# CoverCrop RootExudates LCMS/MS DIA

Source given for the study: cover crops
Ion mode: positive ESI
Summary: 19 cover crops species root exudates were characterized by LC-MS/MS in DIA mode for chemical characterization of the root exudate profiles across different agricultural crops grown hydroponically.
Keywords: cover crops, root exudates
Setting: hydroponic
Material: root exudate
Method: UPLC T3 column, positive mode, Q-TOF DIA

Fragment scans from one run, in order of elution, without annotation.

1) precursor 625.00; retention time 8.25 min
# Tall
411.1993; 337.1049
# Medium
314.2839; 412.2026; 338.1091; 105.0341; 339.1782; 467.2698; 207.0659; 282.2216

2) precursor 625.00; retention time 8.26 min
# Tall
411.1990; 337.1048
# Medium
314.2844; 412.2028; 338.1082; 105.0337; 207.0662; 401.1736; 282.2224; 77.0387

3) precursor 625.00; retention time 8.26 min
# Tall
411.1991; 337.1050
# Medium
314.2845; 401.1725; 412.2025; 328.2997; 207.0658; 338.1081; 105.0336; 282.2227

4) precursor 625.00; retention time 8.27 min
# Tall
411.1991; 337.1050; 401.1729
# Medium
314.2848; 412.2027; 208.1694; 328.3003; 282.2226; 207.0661; 268.2060

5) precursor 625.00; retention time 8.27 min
# Tall
411.1988; 401.1725; 337.1045
# Medium
208.1701; 314.2841; 328.3002; 412.2029; 402.1760; 282.2213; 180.1749

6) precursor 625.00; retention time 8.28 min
# Tall
411.1996; 401.1725; 208.1697; 314.2848
# Medium
328.2994; 337.1055; 402.1760; 337.2357; 339.1778; 412.2027

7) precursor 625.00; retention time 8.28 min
# Tall
401.1724; 411.1993; 314.2845; 328.3003
# Medium
208.1701; 326.2839; 402.1760; 339.1778; 207.0659; 337.2356

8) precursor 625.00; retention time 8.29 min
# Tall
401.1724; 411.1993; 314.2843; 328.3003; 339.1788; 326.2841
# Medium
207.0660; 208.1695; 280.2064; 402.1766

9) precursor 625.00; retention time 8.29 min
# Tall
411.2002; 401.1732; 328.3003; 314.2852; 326.2845; 339.1792; 207.0662; 497.2379; 485.2519; 268.2064

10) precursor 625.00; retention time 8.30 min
# Tall
411.1990; 328.2998; 326.2847; 314.2841; 401.1725; 485.2513; 497.2357
# Medium
573.1731; 207.0660; 256.2061

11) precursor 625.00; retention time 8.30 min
# Tall
411.1992; 485.2511; 326.2846; 328.2995; 314.2841; 497.2363
# Medium
573.1734; 256.2061; 282.2229; 207.0659

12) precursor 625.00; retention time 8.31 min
# Tall
411.1995; 326.2842; 314.2846; 485.2512; 328.3001; 497.2372
# Medium
317.1730; 573.1735; 256.2060; 207.0658

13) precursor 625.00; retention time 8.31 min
# Tall
411.1995; 326.2849; 314.2845; 317.1726; 497.2368; 328.3001; 485.2528
# Medium
207.0654; 282.2225; 256.2062

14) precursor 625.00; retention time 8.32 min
# Tall
411.1996; 326.2845; 314.2845; 317.1733; 328.3002; 497.2370; 207.0657
# Medium
282.2217; 419.1493; 553.1823

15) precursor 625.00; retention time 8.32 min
# Tall
411.1999; 419.1492; 553.1824; 326.2847; 281.0820; 314.2843; 497.2366; 207.0657; 328.3001; 317.1732

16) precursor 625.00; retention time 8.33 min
# Tall
419.1499; 553.1831; 281.0816; 411.2006; 207.0659; 314.2849; 326.2843; 328.3002; 497.2369; 573.1734

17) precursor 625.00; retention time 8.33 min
# Tall
553.1827; 419.1490; 281.0814; 207.0659; 314.2845; 326.2845; 497.2379
# Medium
573.1736; 554.1852; 328.3005

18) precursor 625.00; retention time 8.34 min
# Tall
553.1830; 419.1491; 281.0817; 207.0658; 497.2375; 314.2841; 573.1729; 328.3005; 326.2843
# Medium
554.1859

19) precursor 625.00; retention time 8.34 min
# Tall
553.1824; 419.1492; 497.2367; 207.0653; 281.0815; 573.1733; 314.2846; 328.3002; 326.2844; 265.1075

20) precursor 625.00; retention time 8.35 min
# Tall
497.2363; 207.0656; 419.1498; 553.1833; 265.1080; 314.2847; 529.2775; 328.3004; 573.1734; 326.2854

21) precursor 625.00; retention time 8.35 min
# Tall
497.2358; 529.2766; 207.0660; 328.3002; 210.0865; 314.2846; 265.1078; 282.2227; 573.1740; 326.2847

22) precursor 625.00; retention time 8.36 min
# Tall
497.2369; 529.2786; 207.0653; 328.3000; 210.0863; 314.2845; 265.1069
# Medium
282.2213; 327.1678; 280.2060

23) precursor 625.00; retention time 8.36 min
# Tall
497.2362; 529.2776; 327.1681; 328.3003; 207.0656; 210.0866; 314.2841; 265.1076; 282.2221
# Medium
280.2070

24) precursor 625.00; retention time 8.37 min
# Tall
497.2363; 327.1680; 529.2779; 207.0656; 328.3005; 314.2841; 265.1074; 210.0870; 280.2062; 282.2218

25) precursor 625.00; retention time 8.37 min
# Tall
327.1689; 497.2381; 84.9600; 207.0662; 382.1633; 328.3017; 300.2820; 359.2191; 314.2849; 265.1089

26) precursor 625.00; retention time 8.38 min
# Tall
327.1683; 382.1633; 497.2374; 207.0659; 265.1079; 135.0806; 359.2174; 481.2701; 328.2998; 314.2841

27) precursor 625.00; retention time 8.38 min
# Tall
382.1627; 207.0654; 327.1677; 412.3214; 265.1073; 149.0234; 481.2693; 135.0808; 413.1236; 497.2375

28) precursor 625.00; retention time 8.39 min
# Tall
207.0657; 382.1629; 265.1073; 412.3212; 149.0233; 619.1817; 229.0475; 413.1231; 327.1680; 135.0811

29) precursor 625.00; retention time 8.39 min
# Tall
207.0659; 265.1076; 619.1816; 149.0235; 229.0476; 412.3216; 413.1234; 382.1633; 471.1656
# Medium
429.1891

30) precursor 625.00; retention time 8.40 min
# Tall
207.0657; 619.1820; 265.1077; 149.0236; 229.0476; 413.1236; 471.1656; 429.1897
# Medium
620.1854; 412.3218

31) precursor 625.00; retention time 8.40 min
# Tall
207.0657; 619.1817; 265.1074; 149.0235; 229.0473; 429.1889; 413.1231; 471.1655
# Medium
620.1855; 573.3034

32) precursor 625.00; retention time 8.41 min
# Tall
207.0656; 619.1810; 265.1077; 149.0238; 229.0478; 429.1885; 413.1234; 471.1653
# Medium
620.1854; 573.3041

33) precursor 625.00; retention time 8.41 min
# Tall
207.0654; 619.1810; 265.1074; 149.0235; 229.0473; 429.1884; 413.1232; 471.1651
# Medium
620.1848; 355.0814

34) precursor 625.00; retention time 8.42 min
# Tall
207.0654; 619.1808; 149.0236; 265.1073; 229.0473; 429.1884
# Medium
413.1227; 471.1651; 620.1847; 355.0813

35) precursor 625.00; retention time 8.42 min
# Tall
207.0657; 619.1813; 149.0236; 265.1076; 229.0477
# Medium
413.1236; 471.1652; 620.1851; 429.1891; 355.0819

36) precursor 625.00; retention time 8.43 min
# Tall
207.0655; 619.1816; 149.0234; 265.1072; 229.0471
# Medium
413.1234; 620.1851; 471.1649; 355.0814; 497.2368

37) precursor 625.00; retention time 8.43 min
# Tall
207.0654; 619.1810; 149.0235; 265.1074; 229.0475
# Medium
126.1280; 413.1233; 620.1847; 471.1651; 497.2356

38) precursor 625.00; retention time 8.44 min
# Tall
207.0654; 619.1805; 149.0233; 265.1072; 229.0472; 126.1277; 621.4180; 497.2356; 413.1227
# Medium
620.1841

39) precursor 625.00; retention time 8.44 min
# Tall
207.0657; 619.1807; 149.0235; 265.1076; 229.0475; 621.4187; 497.2357; 126.1279; 413.1228
# Medium
620.1856

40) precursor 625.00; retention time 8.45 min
# Tall
207.0656; 619.1810; 149.0235; 265.1076; 621.4184; 229.0477; 617.3296; 429.1885; 413.1230
# Medium
620.1848

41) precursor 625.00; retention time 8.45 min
# Tall
207.0655; 619.1812; 149.0233; 621.4186; 265.1074; 229.0475; 617.3296; 429.1888; 413.1226
# Medium
620.1855

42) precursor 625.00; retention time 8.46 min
# Tall
207.0655; 621.4183; 619.1811; 149.0236; 429.1885; 423.1995; 265.1075; 617.3295; 229.0475; 413.1236

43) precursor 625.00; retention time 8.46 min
# Tall
423.1991; 621.4179; 207.0654; 619.1812; 149.0235; 429.1883; 265.1072; 617.3297; 229.0473
# Medium
622.4218

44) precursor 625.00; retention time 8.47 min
# Tall
423.1988; 621.4183; 207.0656
# Medium
619.1811; 149.0235; 429.1884; 424.2023; 622.4220; 265.1077; 229.0476

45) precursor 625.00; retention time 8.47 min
# Tall
423.1988; 621.4182
# Medium
276.1025; 207.0656; 424.2022; 619.1808; 622.4217; 149.0236; 203.1069; 429.1887

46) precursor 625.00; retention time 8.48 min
# Tall
423.1989; 621.4180; 276.1022
# Medium
424.2024; 207.0654; 622.4217; 203.1066; 619.1812; 311.1267; 149.0234

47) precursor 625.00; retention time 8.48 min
# Tall
423.1990; 276.1022; 621.4185
# Medium
424.2027; 622.4213; 203.1069; 277.1060; 311.1269; 207.0655; 305.1095

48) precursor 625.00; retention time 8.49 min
# Tall
276.1022; 423.1986; 621.4178
# Medium
277.1060; 622.4213; 203.1066; 311.1267; 424.2023; 305.1096
# Short
207.0653

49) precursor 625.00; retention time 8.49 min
# Tall
276.1023; 621.4182; 423.1990
# Medium
622.4218; 277.1059; 311.1269; 203.1067; 424.2021; 305.1095
# Short
599.2644

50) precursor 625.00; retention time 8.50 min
# Tall
276.1022; 621.4185; 423.1993; 622.4225
# Medium
311.1266; 277.1060; 305.1099; 203.1065; 424.2021; 135.0806

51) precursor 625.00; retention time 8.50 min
# Tall
621.4183; 276.1024; 423.1992; 622.4218
# Medium
311.1268; 305.1102; 424.2025; 203.1066; 277.1062; 135.0805

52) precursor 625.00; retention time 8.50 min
# Tall
621.4182; 423.1989; 622.4221; 276.1022
# Medium
311.1266; 424.2024; 203.1065; 305.1093
# Short
135.0804; 599.2629

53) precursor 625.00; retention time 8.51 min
# Tall
423.1989; 621.4179
# Medium
622.4218; 424.2024; 203.1069; 276.1021; 311.1268; 305.1097; 175.1142
# Short
135.0807

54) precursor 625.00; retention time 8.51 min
# Tall
423.1989; 621.4179
# Medium
622.4214; 424.2024; 203.1069
# Short
311.1267; 175.1146; 305.1097; 547.3450; 425.2098

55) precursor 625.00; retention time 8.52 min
# Tall
423.1989; 621.4180
# Medium
424.2023; 622.4218; 203.1068
# Short
175.1139; 311.1271; 547.3447; 425.2097; 305.1090

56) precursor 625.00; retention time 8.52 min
# Tall
423.1990; 621.4180
# Medium
424.2026; 622.4220; 203.1070
# Short
175.1139; 547.3453; 311.1264; 425.2104; 305.1096

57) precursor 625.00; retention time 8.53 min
# Tall
423.1989; 621.4181
# Medium
424.2025; 622.4218; 203.1069; 547.3455
# Short
425.2109; 311.1269; 175.1121; 305.1099

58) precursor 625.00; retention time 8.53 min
# Tall
423.1990; 621.4185
# Medium
622.4222; 424.2024; 547.3458; 203.1068
# Short
311.1273; 425.2110; 305.1100; 623.4238

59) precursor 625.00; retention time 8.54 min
# Tall
621.4180; 423.1988; 622.4218
# Medium
547.3454; 424.2023; 311.1270
# Short
425.2124; 203.1070; 469.3135; 623.4244

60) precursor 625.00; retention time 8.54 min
# Tall
621.4177; 423.1986
# Medium
622.4211; 547.3450; 200.2014; 311.1270
# Short
424.2023; 469.3136; 425.2133; 548.3480

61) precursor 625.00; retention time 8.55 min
# Tall
621.4178; 200.2011; 547.3449; 622.4218
# Medium
423.1995; 201.2046; 469.3130
# Short
88.0760; 311.1270; 102.0919

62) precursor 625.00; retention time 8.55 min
# Tall
200.2013; 621.4180
# Medium
547.3454; 622.4216; 201.2045; 88.0760; 423.1994; 102.0916
# Short
429.1888; 314.2844

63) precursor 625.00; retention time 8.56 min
# Tall
200.2016; 621.4179
# Medium
88.0759; 201.2045; 547.3448; 102.0916; 622.4214
# Short
423.1990; 429.1882; 116.1068

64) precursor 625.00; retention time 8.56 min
# Tall
200.2019
# Medium
621.4182; 88.0758; 201.2046; 102.0915; 547.3456; 423.1988
# Short
429.1883; 622.4218; 116.1071

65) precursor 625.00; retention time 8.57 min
# Tall
200.2020
# Medium
88.0759; 201.2044; 621.4178; 102.0916; 423.1989; 547.3450
# Short
429.1888; 116.1074; 622.4218

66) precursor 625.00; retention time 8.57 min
# Tall
200.2021
# Medium
423.1989; 88.0759; 201.2045; 102.0915; 621.4183; 547.3455
# Short
429.1884; 116.1071; 424.2024

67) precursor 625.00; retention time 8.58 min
# Tall
200.2020; 423.1986
# Medium
88.0760; 201.2044; 102.0916; 621.4179; 547.3452
# Short
429.1879; 424.2025; 116.1071

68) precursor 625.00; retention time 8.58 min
# Tall
200.2018; 423.1986
# Medium
88.0759; 201.2046; 102.0914; 621.4174; 547.3448
# Short
424.2022; 429.1882; 358.2351

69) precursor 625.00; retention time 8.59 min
# Tall
200.2015; 423.1990
# Medium
201.2047; 88.0759; 621.4180; 102.0917; 547.3451; 424.2024
# Short
330.3360; 358.2355

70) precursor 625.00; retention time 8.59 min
# Tall
200.2012; 423.1988
# Medium
621.4178; 547.3447; 201.2044; 424.2019; 88.0757; 102.0916; 509.2362; 330.3352

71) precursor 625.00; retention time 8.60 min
# Tall
200.2011; 423.1989; 547.3452; 621.4182
# Medium
509.2360; 425.2132; 496.2643; 424.2023; 330.3351; 201.2045

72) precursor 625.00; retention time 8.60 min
# Tall
423.1989; 200.2009; 547.3449; 621.4177; 509.2357; 496.2637; 425.2134
# Medium
429.1891; 513.3383; 317.2112

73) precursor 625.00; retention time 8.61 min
# Tall
423.1986; 509.2354; 547.3448; 621.4170; 496.2627; 200.2012; 429.1883; 425.2146; 343.1313; 496.7650

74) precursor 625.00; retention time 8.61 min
# Tall
509.2367; 429.1885; 621.4175; 496.2632; 547.3439; 343.1317; 423.1992; 425.2151; 496.7657; 105.0702

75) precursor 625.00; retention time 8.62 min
# Tall
429.1887; 343.1316; 621.4180; 509.2360; 547.3452; 425.2144; 518.2766; 496.2638; 135.0804; 105.0702

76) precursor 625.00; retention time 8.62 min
# Tall
429.1887; 518.2763; 343.1317; 135.0806; 621.4178; 425.2151; 345.1860; 509.2355; 547.3449; 518.7786

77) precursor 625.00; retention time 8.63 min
# Tall
518.2769; 135.0806; 343.1319; 429.1882; 345.1848; 425.2148; 518.7780; 621.4178; 105.0698; 430.2217

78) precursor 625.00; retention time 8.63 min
# Tall
518.2766; 135.0805; 343.1311; 425.2141; 345.1849; 518.7780; 423.1994; 429.1887; 621.4169; 105.0701

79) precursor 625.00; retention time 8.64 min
# Tall
518.2772; 423.1987; 425.2142; 343.1313; 135.0804; 345.1852; 518.7780; 509.2365; 481.2865; 105.0701

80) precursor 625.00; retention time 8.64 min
# Tall
423.1984; 425.2133; 343.1315; 540.2892; 518.2758; 509.2361; 135.0808; 105.0700; 540.7914; 481.2841

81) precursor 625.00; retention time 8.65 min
# Tall
423.1991; 540.2903; 425.2147; 343.1323; 540.7916; 509.2359
# Medium
105.0703; 452.2374; 242.2848; 511.2516

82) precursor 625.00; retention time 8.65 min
# Tall
423.1993; 540.2896; 343.1315; 511.2515; 425.2136; 540.7927; 452.2380
# Medium
105.0700; 509.2362; 357.1679

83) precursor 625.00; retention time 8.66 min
# Tall
423.1991; 511.2513; 540.2900; 343.1316; 452.2379; 425.2139; 540.7919
# Medium
105.0702; 357.1676; 509.2361

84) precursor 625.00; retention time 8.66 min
# Tall
423.1991; 511.2511; 540.2900; 343.1316
# Medium
452.2381; 425.2132; 357.1675; 105.0700; 562.3018; 512.2547

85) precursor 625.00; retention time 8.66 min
# Tall
511.2512; 423.1987; 343.1308; 562.3030
# Medium
425.2140; 512.2543; 544.3080; 429.1887; 357.1675; 452.2383

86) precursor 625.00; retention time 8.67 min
# Tall
511.2511; 423.1990; 562.3032
# Medium
343.1315; 544.3093; 512.2551; 562.8041; 105.0702; 425.2139; 474.2512

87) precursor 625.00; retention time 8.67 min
# Tall
511.2514; 423.1991; 562.3034
# Medium
544.3092; 474.2514; 512.2546; 343.1319; 562.8048; 321.1830; 105.0699

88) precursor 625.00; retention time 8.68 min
# Tall
511.2513; 423.1987; 474.2504
# Medium
562.3021; 544.3087; 512.2549; 343.1312; 105.0699; 562.8044; 474.7521

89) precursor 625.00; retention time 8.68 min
# Tall
511.2509; 423.1988; 474.2504
# Medium
512.2546; 584.3160; 544.3091; 562.3027; 474.7520; 343.1316; 105.0700

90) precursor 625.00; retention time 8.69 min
# Tall
511.2508; 423.1988; 584.3154
# Medium
474.2500; 512.2551; 584.8173; 105.0700; 343.1308; 425.2129; 474.7528

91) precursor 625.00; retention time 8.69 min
# Tall
511.2512; 423.1990; 584.3155
# Medium
512.2548; 496.2642; 474.2511; 584.8177; 105.0700; 496.7654; 282.2218

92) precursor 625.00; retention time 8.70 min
# Tall
511.2513; 496.2637; 584.3156; 423.1991
# Medium
512.2552; 496.7654; 584.8181; 105.0701; 474.2513; 606.3282

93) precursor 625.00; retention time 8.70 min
# Tall
511.2512; 496.2637
# Medium
496.7656; 584.3158; 423.1994; 512.2544; 606.3293; 105.0704; 584.8174; 606.8308

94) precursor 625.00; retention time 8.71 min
# Tall
511.2515; 496.2643; 606.3297; 496.7662
# Medium
512.2549; 298.3476; 423.1994; 606.8299; 105.0699; 584.3170

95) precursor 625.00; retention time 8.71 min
# Tall
511.2512; 496.2639; 606.3282
# Medium
298.3470; 496.7651; 512.2546; 423.1994; 518.2771; 606.8304; 105.0700

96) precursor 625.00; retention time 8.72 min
# Tall
511.2507; 518.2765; 496.2635
# Medium
606.3287; 298.3468; 423.1989; 512.2545; 518.7776; 606.8309; 496.7655

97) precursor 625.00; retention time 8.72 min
# Tall
511.2510; 518.2764
# Medium
518.7781; 423.1989; 512.2547; 606.3286; 298.3470; 496.2636; 105.0698; 606.8304

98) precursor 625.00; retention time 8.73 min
# Tall
511.2512; 518.2766; 518.7783; 423.1989
# Medium
512.2545; 105.0704; 606.3286; 282.2218; 519.2805; 298.3464

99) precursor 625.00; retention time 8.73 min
# Tall
511.2512; 518.2766; 518.7781; 423.1992
# Medium
512.2547; 105.0701; 540.2897; 519.2801; 282.2216; 509.2359

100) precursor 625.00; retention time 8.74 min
# Tall
511.2521; 518.2772; 540.2900; 518.7786
# Medium
423.1995; 540.7919; 512.2554; 105.0704; 509.2363; 282.2220
